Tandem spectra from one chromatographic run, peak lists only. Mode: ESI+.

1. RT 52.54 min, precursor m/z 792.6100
184.159 <17.7> 522.496 <11.1> 604.844 <13.0> 605.789 <45.8> 606.871 <41.6> 607.780 <100.0> 609.769 <10.8> 647.739 <18.1> 651.860 <16.3> 707.861 <16.8> 732.940 <13.4> 733.843 <41.1> 734.855 <12.2> 774.812 <84.7>

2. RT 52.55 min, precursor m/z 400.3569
171.169 <17.6> 182.899 <6.0> 224.122 <19.5> 232.283 <6.5> 234.275 <6.6> 272.317 <5.6> 274.301 <6.6> 283.725 <10.6> 300.326 <19.6> 344.750 <17.4> 345.374 <8.1> 354.429 <7.8> 383.462 <100.0> 385.790 <6.5>

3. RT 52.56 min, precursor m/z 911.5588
283.132 <50.2> 627.680 <1.1> 629.116 <1.3> 629.791 <26.9> 649.902 <1.1> 650.804 <4.3> 651.740 <100.0> 652.449 <4.8> 669.803 <6.1> 724.755 <2.4> 725.839 <3.0> 740.756 <3.0>

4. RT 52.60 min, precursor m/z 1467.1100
732.843 <61.9> 733.782 <100.0> 734.744 <67.0> 735.733 <9.9> 746.795 <8.4> 747.810 <14.2> 748.794 <11.1> 749.797 <1.9> 818.936 <1.3> 915.809 <2.8> 916.860 <5.9> 917.867 <4.5> 1407.385 <5.7> 1408.350 <2.0>

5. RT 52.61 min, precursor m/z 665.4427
100.970 <5.2> 106.031 <5.1> 106.920 <7.0> 135.141 <5.5> 151.889 <5.3> 184.073 <100.0> 185.076 <19.4> 238.262 <5.2> 338.661 <6.1> 352.391 <7.6> 391.794 <5.7> 430.815 <5.2> 557.057 <5.1> 665.436 <16.6>

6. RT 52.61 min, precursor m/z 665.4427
184.172 <23.2> 552.627 <11.0> 553.564 <15.7> 591.740 <8.6> 604.961 <10.0> 605.999 <14.4> 607.767 <10.0> 608.615 <38.4> 609.695 <100.0> 619.861 <11.3> 630.791 <9.9> 646.777 <45.3> 647.792 <94.2> 648.712 <12.9>

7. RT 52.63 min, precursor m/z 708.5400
125.000 <1.2> 184.073 <100.0> 185.077 <24.7> 186.077 <10.4> 708.541 <1.7>

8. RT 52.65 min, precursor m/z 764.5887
184.116 <21.7> 478.500 <2.3> 504.458 <2.0> 577.705 <11.3> 578.779 <14.1> 579.717 <71.6> 580.715 <2.4> 581.827 <1.6> 623.683 <100.0> 624.464 <2.0> 666.924 <1.7> 706.762 <19.3> 746.710 <17.0> 747.970 <2.1>

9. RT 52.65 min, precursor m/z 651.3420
184.228 <4.3> 295.345 <59.3> 296.146 <1.8> 322.102 <28.4> 322.783 <2.4> 538.588 <1.3> 591.932 <1.9> 593.657 <3.2> 594.559 <12.6> 595.497 <17.4> 605.699 <1.4> 615.491 <1.8> 632.745 <9.6> 634.325 <100.0>

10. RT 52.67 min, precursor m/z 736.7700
125.000 <2.6> 127.004 <1.1> 184.073 <100.0> 185.077 <43.5> 186.077 <48.3> 187.081 <11.6> 188.082 <2.3>

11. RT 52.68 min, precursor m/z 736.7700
167.074 <1.2> 184.164 <100.0> 185.140 <60.5> 186.195 <53.6> 187.204 <10.8> 188.240 <3.4> 498.697 <1.2> 595.761 <15.8> 603.362 <1.6> 623.484 <1.5> 677.680 <1.6> 693.638 <3.9> 718.820 <7.1>

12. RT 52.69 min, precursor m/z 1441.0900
706.853 <54.3> 707.812 <90.6> 708.793 <57.6> 709.780 <9.0> 720.835 <8.0> 721.815 <13.3> 722.845 <8.3> 732.828 <46.7> 733.828 <100.0> 734.818 <70.6> 735.819 <9.9> 747.846 <14.1> 748.858 <10.2> 1381.438 <9.4>

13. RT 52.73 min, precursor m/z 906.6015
282.313 <23.8> 322.208 <22.9> 355.317 <20.6> 429.314 <45.5> 580.127 <20.0> 583.777 <25.5> 611.861 <23.1> 627.681 <20.9> 629.821 <26.1> 678.881 <19.9> 720.849 <23.2> 847.452 <19.3> 848.849 <41.5> 888.942 <100.0>

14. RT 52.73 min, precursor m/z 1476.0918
706.709 <3.2> 732.785 <98.8> 733.772 <38.9> 744.751 <100.0> 745.786 <38.7> 746.843 <17.7> 747.896 <5.6> 758.810 <13.7> 759.870 <3.8> 770.828 <3.4> 915.860 <5.4> 927.884 <5.8> 1417.527 <5.2> 1418.442 <3.5>

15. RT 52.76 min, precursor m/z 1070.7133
566.822 <14.9> 584.750 <100.0> 585.690 <2.9> 746.726 <29.5> 756.869 <2.9> 757.844 <4.4> 908.029 <5.7> 908.870 <45.9> 909.745 <3.4> 928.978 <1.6> 956.982 <2.5> 1012.524 <1.5> 1046.155 <2.1> 1053.110 <8.8>

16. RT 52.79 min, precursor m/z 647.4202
413.224 <1.7> 479.235 <9.2> 535.297 <66.2> 591.359 <100.0> 647.422 <71.4>

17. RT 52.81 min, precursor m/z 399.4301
111.149 <3.0> 129.020 <6.6> 171.208 <8.8> 199.218 <19.2> 203.219 <6.1> 231.288 <6.8> 273.247 <9.9> 299.275 <100.0> 300.274 <6.2> 342.817 <3.2> 364.868 <3.8> 368.678 <5.0> 369.783 <7.1> 371.381 <2.9>

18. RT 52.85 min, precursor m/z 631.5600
145.145 <7.5> 289.338 <16.5> 290.341 <17.8> 343.408 <34.1> 345.385 <45.6> 346.391 <100.0> 347.402 <37.8> 519.670 <9.3> 556.682 <10.6> 557.727 <21.9> 575.658 <19.1> 595.855 <9.2> 613.797 <61.7> 614.802 <7.8>

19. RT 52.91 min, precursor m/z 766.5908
184.152 <100.0> 184.799 <14.7> 528.678 <1.3> 583.652 <1.6> 625.816 <6.3> 706.920 <1.4> 707.806 <3.2> 748.875 <12.0> 749.809 <1.1>

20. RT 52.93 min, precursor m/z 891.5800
538.037 <34.3> 584.673 <12.5> 585.562 <9.0> 606.651 <12.2> 629.814 <28.5> 631.052 <42.0> 631.773 <100.0> 632.761 <15.1> 760.814 <12.6> 833.686 <9.5> 859.880 <24.7> 872.956 <30.8> 873.987 <30.7> 874.905 <13.2>

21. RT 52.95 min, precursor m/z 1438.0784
704.754 <2.3> 705.795 <11.5> 706.738 <84.4> 707.835 <1.3> 720.722 <12.1> 732.750 <100.0> 733.727 <9.0> 746.754 <15.9> 791.853 <1.3> 889.813 <5.3> 915.837 <18.4> 916.810 <6.1> 917.873 <1.9> 1379.386 <4.1>

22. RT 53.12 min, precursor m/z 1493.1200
732.805 <53.4> 733.821 <92.0> 734.807 <58.0> 735.844 <8.3> 747.832 <13.9> 748.831 <7.7> 758.809 <55.2> 759.833 <100.0> 760.821 <68.7> 761.841 <12.3> 772.828 <7.5> 773.871 <16.3> 774.857 <10.0> 1433.501 <9.7>

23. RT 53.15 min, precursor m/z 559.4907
293.352 <1.2> 405.490 <11.1> 447.502 <100.0> 448.479 <4.9> 541.694 <2.3> 544.614 <10.6>

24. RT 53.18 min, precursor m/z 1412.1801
705.815 <77.2> 706.833 <100.0> 707.807 <25.9> 719.974 <3.2> 720.838 <3.9> 810.020 <1.5> 888.933 <34.9> 889.932 <59.2> 890.909 <17.0> 891.578 <1.6>

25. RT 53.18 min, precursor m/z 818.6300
184.062 <25.7> 608.275 <9.4> 631.684 <10.9> 632.911 <9.6> 633.837 <43.3> 677.606 <20.2> 732.915 <43.9> 733.798 <100.0> 759.833 <39.8> 760.858 <40.6> 761.567 <10.6> 773.007 <14.1> 800.978 <66.2> 801.978 <17.7>

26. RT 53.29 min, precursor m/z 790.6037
184.236 <4.9> 603.739 <10.4> 604.796 <13.2> 605.752 <88.1> 607.841 <2.3> 649.882 <2.6> 730.782 <1.4> 731.969 <1.9> 732.786 <100.0> 733.522 <3.3> 772.742 <5.7> 780.497 <1.9>

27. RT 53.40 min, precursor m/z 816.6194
184.176 <57.6> 184.806 <5.4> 192.211 <2.2> 251.942 <2.3> 465.777 <3.2> 527.473 <2.5> 629.816 <17.5> 630.899 <20.4> 631.895 <100.0> 632.878 <4.2> 661.970 <4.8> 675.887 <2.9> 758.873 <75.8> 799.049 <3.7>

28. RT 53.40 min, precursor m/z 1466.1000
706.832 <5.0> 707.825 <4.3> 732.828 <90.6> 733.798 <100.0> 734.772 <18.9> 746.815 <12.0> 747.802 <16.5> 758.795 <4.7> 759.836 <8.4> 760.870 <4.4> 915.847 <5.3> 916.876 <7.1> 942.965 <6.0> 943.946 <4.5>

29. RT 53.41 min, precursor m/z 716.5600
184.118 <100.0> 184.822 <14.5> 476.482 <1.1> 573.706 <6.2> 574.739 <36.1> 575.711 <75.6> 576.583 <1.1> 697.871 <1.1> 698.853 <2.5>

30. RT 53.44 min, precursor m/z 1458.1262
308.259 <7.8> 726.009 <8.5> 727.139 <6.7> 733.131 <6.8> 733.961 <6.1> 737.117 <4.0> 758.985 <5.3> 841.711 <6.4> 882.931 <100.0> 883.854 <69.5> 1032.643 <7.3> 1164.284 <4.0> 1314.577 <4.8> 1385.961 <70.6>

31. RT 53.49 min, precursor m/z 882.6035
283.331 <15.8> 308.122 <72.7> 324.174 <12.8> 364.410 <36.5> 504.533 <12.2> 559.786 <15.7> 696.693 <100.0> 697.813 <22.0> 712.887 <13.2> 742.687 <16.7> 769.918 <13.1> 822.798 <24.0> 825.047 <15.4> 864.910 <39.2>

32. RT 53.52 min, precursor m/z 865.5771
583.371 <2.0> 587.781 <2.0> 605.778 <3.8> 680.170 <1.7> 680.843 <4.9> 682.615 <2.0> 720.940 <1.4> 732.807 <16.9> 733.794 <37.7> 734.769 <100.0> 735.679 <1.5> 775.808 <1.5> 806.885 <3.7> 847.828 <10.3>

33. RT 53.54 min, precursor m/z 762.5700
104.108 <1.2> 106.920 <1.2> 125.000 <5.6> 127.003 <1.4> 184.073 <100.0> 185.077 <34.7> 186.078 <38.2> 187.081 <9.9> 203.861 <1.1> 706.461 <1.4>

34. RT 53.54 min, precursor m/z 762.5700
184.201 <38.4> 186.191 <11.1> 187.152 <2.5> 188.033 <1.0> 577.738 <100.0> 578.671 <2.6> 621.851 <3.8> 665.044 <1.6> 715.209 <1.2> 744.836 <1.5>

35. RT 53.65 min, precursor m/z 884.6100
577.840 <17.3> 587.756 <38.6> 629.681 <30.0> 653.621 <17.5> 690.785 <56.0> 759.015 <19.9> 764.522 <20.4> 772.194 <26.1> 773.004 <24.9> 824.845 <29.8> 825.849 <20.1> 826.865 <71.3> 866.646 <100.0> 867.813 <40.1>

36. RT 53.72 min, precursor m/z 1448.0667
690.845 <31.7> 714.717 <12.2> 715.805 <30.6> 716.726 <89.5> 730.842 <9.3> 732.846 <99.1> 733.908 <24.6> 742.914 <6.3> 746.907 <10.9> 747.785 <5.6> 756.869 <5.9> 758.759 <100.0> 1297.292 <7.4> 1389.343 <8.6>

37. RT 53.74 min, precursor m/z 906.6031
195.241 <30.9> 209.129 <14.2> 281.286 <19.3> 319.883 <25.4> 367.930 <13.6> 369.242 <12.6> 407.364 <16.1> 431.500 <17.8> 577.990 <27.6> 629.696 <100.0> 666.760 <21.7> 758.861 <26.5> 874.979 <17.4> 889.784 <36.6>

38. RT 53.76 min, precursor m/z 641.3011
249.287 <2.9> 267.324 <56.4> 268.218 <1.1> 340.089 <21.5> 583.906 <1.0> 584.709 <1.9> 585.601 <4.9> 622.240 <2.1> 623.061 <9.0> 624.342 <100.0>

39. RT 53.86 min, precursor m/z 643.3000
249.314 <2.1> 286.335 <1.9> 340.152 <6.7> 341.238 <7.7> 342.317 <5.9> 585.771 <1.1> 586.738 <1.4> 607.595 <1.1> 610.713 <1.5> 623.388 <1.9> 625.035 <12.5> 626.336 <100.0> 627.065 <5.9> 628.517 <1.0>

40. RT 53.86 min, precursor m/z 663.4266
106.919 <3.7> 184.074 <8.7> 256.231 <4.1> 307.263 <20.1> 308.266 <13.2> 309.278 <6.4> 439.201 <12.8> 495.266 <100.0> 522.524 <96.2> 550.315 <9.8> 551.329 <89.0> 606.381 <5.5> 607.390 <49.9> 634.145 <4.1>

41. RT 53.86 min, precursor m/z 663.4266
309.383 <1.5> 405.482 <1.5> 522.712 <38.0> 533.474 <2.8> 550.658 <1.6> 551.535 <12.1> 603.830 <1.3> 605.512 <5.7> 606.570 <21.9> 607.580 <100.0> 608.972 <2.8> 644.761 <4.1> 645.750 <7.4> 646.746 <1.5>

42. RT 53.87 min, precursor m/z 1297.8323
538.912 <2.8> 539.883 <11.8> 540.817 <4.8> 663.599 <2.8> 750.487 <4.6> 758.770 <100.0> 759.873 <25.1> 760.822 <10.6> 1007.442 <4.6> 1031.330 <2.4> 1205.154 <2.8> 1206.924 <2.7> 1207.687 <2.3> 1248.784 <2.5>

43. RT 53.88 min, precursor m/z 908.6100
390.451 <28.0> 584.820 <93.6> 587.786 <13.0> 603.776 <7.0> 644.743 <5.7> 714.799 <24.9> 722.690 <100.0> 723.767 <22.3> 746.857 <11.3> 835.984 <5.9> 862.131 <6.9> 876.982 <7.1> 890.369 <9.6> 891.075 <29.5>

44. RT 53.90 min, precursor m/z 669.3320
544.826 <10.4> 545.829 <15.6> 552.751 <11.0> 557.774 <12.2> 571.720 <24.0> 605.867 <11.2> 611.744 <15.1> 612.663 <26.6> 613.695 <100.0> 623.323 <9.7> 624.753 <14.4> 650.846 <65.8> 651.798 <80.3> 652.584 <43.7>

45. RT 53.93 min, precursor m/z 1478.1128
718.872 <2.2> 720.100 <4.2> 720.770 <80.5> 721.383 <2.2> 732.869 <6.4> 734.775 <12.2> 746.905 <7.1> 758.788 <100.0> 759.880 <3.8> 760.844 <2.6> 772.790 <14.0> 903.878 <4.3> 941.858 <5.0> 1419.411 <5.3>

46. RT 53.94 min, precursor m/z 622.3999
267.300 <3.1> 510.568 <3.5> 519.658 <2.2> 520.872 <2.1> 564.938 <7.5> 565.768 <12.5> 566.501 <100.0> 567.353 <2.9> 577.768 <9.1> 587.073 <3.5> 590.697 <2.2> 603.826 <6.0> 604.792 <61.1> 605.830 <10.5>

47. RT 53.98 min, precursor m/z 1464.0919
705.870 <6.8> 706.789 <39.5> 707.757 <12.7> 720.769 <6.7> 732.777 <100.0> 733.791 <35.4> 746.916 <14.3> 747.898 <5.0> 758.822 <48.9> 759.814 <25.4> 772.913 <7.1> 915.930 <6.8> 941.922 <9.0> 942.947 <9.9>

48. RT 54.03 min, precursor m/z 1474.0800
714.707 <79.5> 715.765 <90.0> 716.758 <71.2> 728.983 <9.2> 729.882 <11.9> 730.804 <9.0> 758.799 <100.0> 759.823 <94.9> 760.801 <23.7> 772.818 <17.3> 773.882 <14.4> 941.972 <9.9> 942.942 <6.2> 1415.524 <8.8>

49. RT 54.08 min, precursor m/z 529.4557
220.088 <7.0> 398.462 <6.7> 407.674 <5.6> 409.670 <7.4> 413.685 <8.4> 445.750 <6.8> 466.787 <9.5> 471.773 <6.5> 473.541 <47.5> 483.690 <8.2> 486.567 <4.9> 510.780 <20.6> 511.699 <100.0> 512.594 <15.7>

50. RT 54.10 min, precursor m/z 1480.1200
720.779 <75.8> 721.769 <82.8> 722.778 <17.7> 734.828 <10.9> 735.878 <13.6> 747.847 <4.9> 758.813 <78.9> 759.814 <100.0> 760.816 <23.8> 772.922 <12.7> 773.833 <14.4> 904.935 <4.6> 942.920 <7.8> 1420.469 <7.0>

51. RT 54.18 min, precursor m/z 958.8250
228.277 <4.5> 603.736 <4.5> 605.898 <6.0> 717.812 <5.6> 756.750 <17.1> 757.867 <100.0> 758.764 <15.5> 759.793 <8.6> 784.473 <4.4> 846.179 <8.0> 901.149 <4.5> 907.990 <4.6> 941.108 <5.6> 942.023 <8.2>

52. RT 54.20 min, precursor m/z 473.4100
132.159 <27.2> 135.018 <26.4> 136.061 <11.2> 137.031 <14.2> 177.157 <15.0> 203.255 <2.8> 247.168 <22.3> 248.257 <18.8> 249.215 <16.9> 343.279 <2.7> 360.408 <53.5> 361.349 <100.0> 417.358 <50.2> 455.552 <54.1>

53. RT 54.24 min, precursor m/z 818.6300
184.102 <100.0> 184.981 <2.9> 549.911 <1.2> 606.835 <4.4> 630.750 <1.5> 631.807 <3.7> 632.846 <2.3> 633.803 <21.4> 635.537 <1.7> 692.818 <1.0> 759.719 <4.0> 760.823 <3.5> 800.792 <20.0> 802.027 <1.7>

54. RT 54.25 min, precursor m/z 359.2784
89.094 <5.3> 135.065 <100.0> 145.162 <2.9> 189.922 <2.5> 193.225 <9.4> 218.011 <3.1> 220.214 <1.7> 231.258 <3.4> 245.281 <2.1> 245.958 <2.0> 247.220 <91.8> 257.186 <4.8> 306.179 <5.9> 351.425 <2.6>

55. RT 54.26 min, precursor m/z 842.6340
184.206 <13.0> 184.960 <1.7> 655.781 <9.8> 656.869 <12.4> 657.844 <100.0> 730.993 <1.6> 744.946 <1.5> 757.224 <1.7> 782.927 <3.3> 783.896 <5.9> 784.920 <8.5> 820.353 <1.1> 824.862 <18.7> 825.780 <1.1>

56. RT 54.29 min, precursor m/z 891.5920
307.269 <2.2> 601.565 <1.2> 607.617 <4.5> 631.790 <28.3> 758.849 <10.3> 759.850 <43.1> 760.820 <100.0> 761.565 <4.3> 774.849 <1.9> 778.876 <1.7> 832.976 <2.1> 855.568 <2.0> 873.238 <4.2> 874.065 <12.6>

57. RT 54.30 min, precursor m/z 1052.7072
145.879 <6.5> 204.020 <6.3> 226.952 <6.1> 269.247 <100.0> 281.247 <12.3> 295.904 <7.8> 297.276 <12.5> 309.278 <78.6> 438.931 <6.1> 475.834 <6.1> 563.844 <7.8> 600.850 <6.5> 879.024 <6.3> 892.763 <6.8>

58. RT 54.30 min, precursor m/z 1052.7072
269.331 <14.2> 309.359 <15.9> 548.709 <37.9> 566.692 <8.2> 710.907 <7.4> 728.746 <3.4> 872.957 <14.0> 889.700 <2.6> 891.006 <14.0> 940.150 <2.9> 995.030 <2.3> 1001.819 <2.1> 1035.025 <100.0> 1036.052 <4.7>

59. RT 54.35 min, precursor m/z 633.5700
135.061 <24.3> 205.253 <16.7> 219.149 <9.2> 265.286 <11.2> 349.389 <100.0> 364.435 <9.0> 541.873 <11.9> 558.768 <51.3> 559.757 <76.7> 574.651 <9.9> 576.828 <30.2> 577.726 <64.1> 615.088 <11.1> 615.810 <75.4>

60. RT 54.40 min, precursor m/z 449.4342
109.111 <20.4> 137.163 <31.4> 151.165 <33.3> 179.201 <36.9> 183.198 <38.5> 193.234 <26.9> 207.246 <33.8> 211.227 <54.2> 221.236 <31.1> 235.275 <40.7> 249.306 <27.1> 277.333 <26.2> 305.379 <22.2> 351.431 <100.0>

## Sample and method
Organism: Homo sapiens
Acquired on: LTQ Orbitrap Velos
Material: primary human airway epithelial cells
Method: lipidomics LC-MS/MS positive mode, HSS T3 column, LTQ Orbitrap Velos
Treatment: icMERS-CoV infection
Time: 24 h
Title: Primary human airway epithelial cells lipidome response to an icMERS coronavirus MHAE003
